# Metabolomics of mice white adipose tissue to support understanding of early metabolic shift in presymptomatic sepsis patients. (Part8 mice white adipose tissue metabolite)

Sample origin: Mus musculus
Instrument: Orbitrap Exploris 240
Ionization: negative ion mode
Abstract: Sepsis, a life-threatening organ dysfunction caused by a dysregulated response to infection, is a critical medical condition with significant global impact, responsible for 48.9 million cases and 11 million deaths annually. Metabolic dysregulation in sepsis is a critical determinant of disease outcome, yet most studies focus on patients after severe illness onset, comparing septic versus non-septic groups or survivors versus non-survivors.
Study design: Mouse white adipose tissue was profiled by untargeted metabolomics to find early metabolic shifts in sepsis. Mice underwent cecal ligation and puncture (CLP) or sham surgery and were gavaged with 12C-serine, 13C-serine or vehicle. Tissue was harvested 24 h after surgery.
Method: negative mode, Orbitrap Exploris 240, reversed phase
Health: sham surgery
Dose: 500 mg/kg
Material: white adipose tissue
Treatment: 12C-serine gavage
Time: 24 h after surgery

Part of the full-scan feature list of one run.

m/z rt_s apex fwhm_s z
344.965 348 9.1e4 3 -
88.040 348 4.9e4 3 -
232.859 348 3.1e4 15 -
257.819 349 8.2e4 57 -
199.805 349 6.2e4 18 -
455.787 350 3.3e4 69 -
494.790 352 9.2e4 68 -
611.718 352 4.1e4 26 -
187.873 352 1.2e5 65 -
656.715 352 9.1e4 11 1
465.787 352 8.3e4 28 -
498.785 352 4.1e4 26 -
216.870 352 3.1e4 21 -
130.936 352 2.8e4 14 -
599.717 352 2.7e4 25 -
230.874 352 2.7e4 71 -
496.790 353 4.1e4 27 -
212.882 353 4.1e4 67 -
218.868 353 3.1e4 11 -
346.865 353 3.1e4 7 -
237.931 353 2.9e4 48 -
556.719 354 5.2e4 11 -
98.907 354 4.3e4 43 -
257.913 355 7.4e4 63 -
93.909 356 2.9e4 67 -
226.900 356 5.7e4 67 -
216.871 356 3.6e4 34 -
512.794 356 2.6e4 28 -
136.902 358 4.6e4 28 -
724.702 358 3.4e4 22 -
220.909 358 2.7e4 45 -
165.844 359 8.5e4 49 -
285.853 359 4.8e4 33 -
126.874 359 3.9e4 66 -
275.880 359 6.7e4 87 -
267.848 359 5.4e4 67 -
223.840 359 4.5e4 47 -
361.999 360 7.0e4 2 -
197.852 361 3.0e4 41 -
340.836 362 4.3e4 63 -
171.012 366 9.6e4 4 -
195.913 366 3.1e4 7 -
212.002 367 9.8e4 3 -
143.865 367 4.7e4 86 -
336.018 368 3.0e4 6 -
205.883 369 3.1e4 6 -
145.051 370 3.2e4 5 -
141.868 371 6.8e4 86 -
174.829 371 4.9e4 42 -
168.836 372 1.3e5 67 -
172.830 372 1.1e5 67 -
240.855 372 7.4e4 13 -
214.880 372 4.2e4 25 -
220.845 372 2.9e4 53 -
243.033 372 3.7e4 3 -
129.056 373 3.8e4 5 -
191.855 373 2.9e4 65 -
316.801 374 1.1e5 76 -
210.885 374 5.3e4 65 -
298.835 374 4.5e4 52 -
262.858 374 2.8e4 48 -
312.852 374 2.7e4 23 -
195.855 374 2.9e4 71 -
278.829 375 2.6e4 24 -
277.877 376 2.7e4 68 -
123.878 377 1.2e5 66 -
283.856 377 1.0e5 8 -
142.914 377 9.0e4 4 -
101.934 377 8.7e4 3 -
289.934 377 8.4e4 26 -
185.875 377 8.0e4 46 -
163.897 377 7.8e4 3 -
122.894 377 7.0e4 25 -
115.921 377 6.3e4 3 -
191.860 377 5.0e4 8 -
121.905 377 4.9e4 4 -
99.926 377 4.8e4 4 -
203.844 377 4.6e4 33 -
269.877 377 4.5e4 4 -
195.904 377 3.7e4 7 -
209.923 377 3.6e4 9 -
271.874 377 3.6e4 8 -
145.923 377 3.2e4 2 -
219.951 377 3.2e4 39 -
158.939 377 3.1e4 3 -
213.873 377 1.2e5 66 -
293.885 377 1.2e5 16 -
303.913 377 8.2e4 17 -
171.879 377 4.6e4 65 -
295.881 377 3.9e4 21 -
281.903 377 3.8e4 4 -
173.876 377 3.1e4 51 -
301.914 378 1.1e5 4 -
311.943 378 9.8e4 4 -
291.885 378 6.8e4 4 -
158.847 379 4.0e4 16 -
185.884 380 4.5e4 66 -
165.019 381 7.5e4 5 -
297.827 382 9.3e4 44 -
308.864 382 7.8e4 109 -
321.872 382 3.6e4 110 -
121.029 383 3.9e4 6 -
274.960 384 2.8e4 77 -
179.903 384 2.6e4 73 -
134.875 384 4.6e4 55 -
667.704 386 2.6e4 59 -
228.908 387 3.0e4 27 -
203.074 387 2.9e4 9 -
248.849 387 2.8e4 51 -
159.887 387 2.7e4 54 -
227.902 388 2.9e4 96 -
213.964 388 1.1e5 3 -
218.867 388 2.9e4 16 -
237.931 388 2.6e4 16 -
269.975 389 9.0e4 3 -
305.952 389 3.0e4 3 -
180.862 389 2.9e4 72 -
204.897 390 5.5e4 23 -
242.852 390 5.4e4 86 -
136.872 390 4.9e4 82 -
224.909 390 3.2e4 27 -
271.166 390 4.4e4 5 -
257.049 392 4.5e4 3 -
154.974 392 3.7e4 23 -
137.024 392 7.4e4 2 -
299.825 394 3.5e4 69 -
240.872 394 8.5e4 39 -
184.856 394 4.0e4 56 -
269.838 394 3.4e4 29 -
146.935 394 2.9e4 22 -
217.851 394 2.6e4 66 -
193.857 395 4.9e4 35 -
279.905 397 1.3e5 27 -
163.897 397 9.8e4 3 -
101.934 397 9.5e4 3 -
142.914 397 9.4e4 3 -
230.843 397 9.3e4 64 -
252.916 397 8.9e4 67 -
150.876 397 8.5e4 29 -
223.901 397 8.3e4 5 -
115.921 397 7.3e4 3 -
134.895 397 6.8e4 6 -
99.926 397 5.2e4 5 -
186.904 397 4.9e4 8 -
121.905 397 4.0e4 6 -
232.859 397 2.9e4 9 -
466.794 397 3.8e4 10 -
222.985 397 3.4e4 74 -
321.841 397 3.3e4 8 -
472.761 397 2.9e4 26 -
303.926 398 4.2e4 8 -
271.835 398 2.9e4 21 -
294.880 399 3.6e4 23 -
280.869 399 2.7e4 32 -
220.814 399 2.9e4 21 -
159.066 400 5.0e4 3 -
159.869 401 6.9e4 41 -
180.879 401 5.8e4 6 -
218.817 401 3.3e4 14 -
112.988 401 2.9e4 5 -
210.867 403 8.0e4 56 -
193.839 403 4.7e4 66 -
174.865 403 4.6e4 69 -
191.843 403 4.2e4 47 -
256.867 403 3.2e4 51 -
168.875 403 2.8e4 85 -
155.897 404 5.4e4 49 -
121.029 405 1.1e5 3 -
220.896 405 6.8e4 35 -
592.763 405 2.9e4 15 -
235.858 405 1.0e5 63 -
206.855 405 5.5e4 37 -
250.884 405 5.4e4 34 -
187.842 405 5.3e4 21 -
401.240 405 3.8e4 3 -
302.874 405 2.7e4 12 -
411.881 405 2.6e4 11 -
207.012 406 6.9e4 3 -
195.837 406 2.8e4 18 -
223.901 407 8.2e4 13 -
216.864 407 4.0e4 48 -
186.853 407 2.9e4 63 -
199.887 407 6.1e4 35 -
168.989 407 3.0e4 7 -
273.881 407 2.7e4 71 -
265.877 408 3.7e4 9 -
245.887 409 7.4e4 56 -
159.878 409 2.8e4 77 -
100.953 409 2.6e4 129 -
261.900 409 2.7e4 49 -
166.833 409 2.7e4 36 -
271.065 410 6.1e4 3 -
176.979 410 3.3e4 47 -
124.886 410 2.7e4 47 -
377.042 411 6.7e4 3 -
367.013 411 5.7e4 3 -
331.036 411 5.1e4 3 -
281.863 411 2.7e4 60 -
236.979 411 9.8e4 3 -
195.874 412 9.7e4 39 -
